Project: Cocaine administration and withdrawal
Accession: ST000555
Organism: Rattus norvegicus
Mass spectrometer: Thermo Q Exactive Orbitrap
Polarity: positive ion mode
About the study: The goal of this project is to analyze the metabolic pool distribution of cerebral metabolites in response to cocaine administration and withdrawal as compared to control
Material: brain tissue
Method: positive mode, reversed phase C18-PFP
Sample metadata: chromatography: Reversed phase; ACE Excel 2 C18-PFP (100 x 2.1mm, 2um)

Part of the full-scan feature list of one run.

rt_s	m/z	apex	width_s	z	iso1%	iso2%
31	146.3	8.1e5	4	-	-	-
31	154.7	1.1e5	4	-	-	-
33	139.0	7.4e5	4	1	4	-
33	234.8	2.2e5	4	1	21	24
33	246.8	1.6e5	3	-	-	-
33	119.1	6.5e5	3	1	17	28
33	166.9	6.2e5	4	-	-	-
33	232.8	4.3e5	4	-	-	-
33	178.8	4.2e5	3	-	-	-
33	149.1	1.5e5	4	-	-	-
33	194.8	1.4e5	3	-	-	-
33	135.1	1.1e5	4	-	-	-
33	248.8	1.1e5	3	-	-	-
34	123.0	5.4e6	4	1	14	15
34	150.9	3.2e6	4	1	16	18
34	136.9	2.4e6	4	-	-	-
34	164.8	1.3e6	4	-	-	-
34	218.8	9.4e5	3	-	-	-
34	105.1	8.1e5	4	1	13	-
34	138.0	5.1e5	3	-	-	-
34	133.1	4.5e5	4	-	-	-
34	220.9	2.8e5	3	1	22	-
34	89.2	2.6e5	3	-	-	-
34	180.9	2.4e5	4	-	-	-
34	233.9	1.6e5	4	-	-	-
34	103.3	5.5e5	4	-	-	-
34	166.1	4.1e5	4	-	-	-
34	219.9	2.6e5	4	-	-	-
35	147.2	2.6e6	2	1	9	-
37	478.8	1.4e5	3	-	-	-
37	562.7	1.3e5	2	1	30	-
37	426.7	1.3e5	3	-	-	-
37	242.9	1.2e5	3	-	-	-
37	630.6	1.2e5	2	1	31	-
38	168.9	6.0e5	3	-	-	-
38	191.0	5.1e5	3	1	9	-
38	107.1	4.8e5	3	-	-	-
38	207.0	3.2e5	3	1	21	20
38	274.9	2.3e5	2	-	-	-
38	342.8	1.8e5	2	-	-	-
38	326.8	1.7e5	3	-	-	-
38	494.7	1.5e5	2	1	20	-
38	358.8	1.4e5	3	-	-	-
38	578.6	1.4e5	3	1	33	-
38	410.8	1.2e5	3	-	-	-
38	290.9	1.2e5	3	-	-	-
38	194.1	1.8e5	3	-	-	-
38	296.8	1.3e5	2	-	-	-
38	213.1	5.1e5	1	1	13	-
38	128.1	3.1e5	1	-	-	-
38	197.2	2.4e5	1	-	-	-
38	246.3	1.7e5	1	-	-	-
38	280.9	1.5e5	1	-	-	-
39	175.2	1.0e7	1	1	7	1
39	104.2	1.8e6	2	1	7	-
39	156.2	1.3e6	2	1	7	-
39	222.1	5.9e5	1	1	12	-
39	170.2	5.4e5	1	1	21	-
39	206.2	3.1e5	1	-	-	-
39	164.2	2.3e5	1	-	-	-
39	123.8	2.1e5	1	-	-	-
39	180.1	1.4e5	1	-	-	-
39	106.2	1.2e6	1	-	-	-
39	133.1	7.6e5	2	1	16	-
39	142.2	4.6e5	2	-	-	-
39	184.1	1.1e7	2	1	6	-
39	90.1	9.9e6	2	1	4	-
39	367.1	1.4e6	1	1	13	-
39	329.8	4.7e5	1	1	21	-
39	324.9	3.0e5	1	-	-	-
39	398.9	2.8e5	2	-	-	-
39	189.2	2.4e5	4	1	15	-
39	126.2	2.3e5	1	-	-	-
39	308.9	2.2e5	1	-	-	-
39	339.0	1.7e5	2	-	-	-
39	215.0	1.6e5	1	-	-	-
39	292.8	1.2e5	2	-	-	-
40	147.1	6.2e6	2	-	-	-
40	216.1	6.2e5	2	1	8	-
40	441.1	2.2e5	1	1	13	-
40	143.2	1.2e5	2	-	-	-
40	162.2	7.3e6	1	1	9	-
40	120.2	1.2e6	2	-	-	-
40	277.0	2.2e5	2	-	-	-
40	258.2	6.1e6	2	1	10	-
40	132.2	6.4e5	2	-	-	-
40	265.1	2.4e5	1	-	-	-
40	306.9	1.2e5	2	-	-	-
41	148.1	7.0e6	2	1	7	2
41	198.2	1.2e6	2	1	8	-
41	334.7	4.5e5	2	1	12	-
41	207.9	1.9e5	2	1	12	-
41	327.7	2.2e5	2	1	21	-
41	202.0	1.6e5	4	-	-	-
42	121.2	1.0e6	2	1	5	-
42	169.2	5.3e5	3	-	-	-
42	170.1	4.8e5	3	1	13	-
42	205.2	2.8e5	4	-	-	-
42	118.2	2.3e5	4	-	-	-
42	349.9	2.0e5	2	1	22	12
42	357.0	1.7e5	3	-	-	-
42	367.7	1.7e5	2	1	33	10
42	188.0	1.3e5	4	-	-	-
42	194.9	1.2e5	4	-	-	-
42	166.1	3.5e6	2	1	7	5
42	248.1	2.2e5	2	1	10	-
42	309.1	1.6e5	3	-	-	-
42	465.7	1.4e5	3	-	-	-
42	241.1	1.4e5	2	1	12	-
42	181.0	1.1e5	5	-	-	-
42	285.9	1.1e6	2	1	8	5
42	278.9	8.4e5	2	1	8	3
42	285.1	2.7e5	2	-	-	-
42	472.8	1.3e5	2	1	21	-
42	260.1	1.3e5	5	-	-	-
42	294.9	1.2e5	2	1	20	7
43	146.2	6.0e5	2	-	-	-
43	152.9	3.4e5	2	-	-	-
43	197.0	1.4e5	3	-	-	-
43	304.3	1.3e5	2	1	26	-
43	99.1	3.8e5	3	-	-	-
43	127.2	2.5e5	2	1	10	-
43	538.6	1.4e5	2	1	21	-
44	191.0	9.2e5	2	1	5	2
44	440.8	8.3e5	2	1	17	-
44	131.1	2.6e5	2	-	-	-
44	360.1	1.9e5	4	-	-	-
44	310.2	1.4e5	2	1	21	-
44	782.1	1.3e5	2	-	-	-
44	93.1	8.9e6	7	1	3	1
44	104.2	1.5e6	2	1	6	-
44	124.9	1.0e6	6	-	-	-
44	203.2	8.8e5	2	1	14	-
44	110.3	5.4e5	14	-	-	-
44	782.8	5.3e5	2	1	27	8
44	185.1	5.2e5	3	-	-	-
44	684.8	4.1e5	2	1	33	8
44	325.0	2.3e5	2	1	14	-
44	342.8	1.3e5	3	-	-	-
44	328.1	1.3e5	2	1	22	-
44	111.0	1.1e6	7	1	4	-
45	457.9	1.1e5	3	-	-	-
45	116.1	1.7e7	2	1	6	-
45	222.0	1.6e6	5	1	10	-
45	230.9	4.1e5	2	1	14	-
45	337.0	3.3e5	2	1	16	-
45	442.9	1.1e5	2	1	12	-
46	124.2	1.3e5	7	-	-	-
46	207.9	1.2e5	3	-	-	-
48	198.1	1.8e5	3	1	20	-
48	352.9	1.6e5	2	1	15	6
48	301.9	1.3e5	4	-	-	-
48	272.0	4.8e5	2	1	11	3
48	508.8	2.8e5	2	1	17	5
49	758.7	2.7e5	2	1	29	9
49	175.2	1.2e6	3	1	9	-
49	602.9	1.8e5	5	1	31	15
50	522.0	6.4e5	2	1	21	7
50	504.7	5.2e5	2	1	17	6
50	486.8	4.6e5	2	1	24	6
50	503.9	1.3e5	2	-	-	-
51	255.1	1.9e6	2	1	12	2
52	295.1	3.9e5	3	1	13	7
53	150.1	1.4e6	2	1	11	8
53	129.2	1.2e5	2	-	-	-
54	666.2	1.4e5	3	-	-	-
54	683.4	1.2e5	2	-	-	-
54	666.8	7.8e5	2	1	26	6
54	684.0	4.6e5	2	1	25	11
55	278.1	5.2e5	3	1	15	6
55	160.2	4.0e5	2	1	12	-
55	186.1	1.3e5	8	-	-	-
56	136.1	1.7e5	2	-	-	-
56	433.9	1.2e5	3	1	17	-
57	257.1	1.3e5	2	-	-	-
57	174.2	2.5e5	2	-	-	-
57	154.2	1.2e5	2	-	-	-
57	666.8	5.9e5	2	1	27	8
57	684.0	3.7e5	2	1	24	10
57	210.0	1.8e5	4	1	14	-
57	666.1	1.3e5	3	-	-	-
58	784.0	3.6e5	2	1	27	10
59	118.1	1.8e7	2	1	5	1
59	234.9	4.9e5	2	1	12	4
59	244.0	5.6e5	2	1	10	6
59	486.9	1.1e5	2	1	33	-
59	146.2	1.0e6	2	1	10	-
62	130.2	5.1e5	2	1	13	-
63	189.2	3.9e5	2	1	13	-
63	113.1	3.1e5	2	-	-	-
64	828.9	8.8e5	4	1	35	12
64	846.0	5.4e5	4	1	33	10
64	828.1	2.7e5	2	-	-	-
64	256.1	1.1e5	2	1	21	-
65	204.2	1.6e5	2	-	-	-
65	170.1	8.1e6	2	1	8	1
65	338.8	1.7e5	2	1	18	-
66	998.1	2.7e5	2	1	49	-
66	130.2	2.7e5	2	-	-	-
67	169.1	1.5e6	2	-	-	-
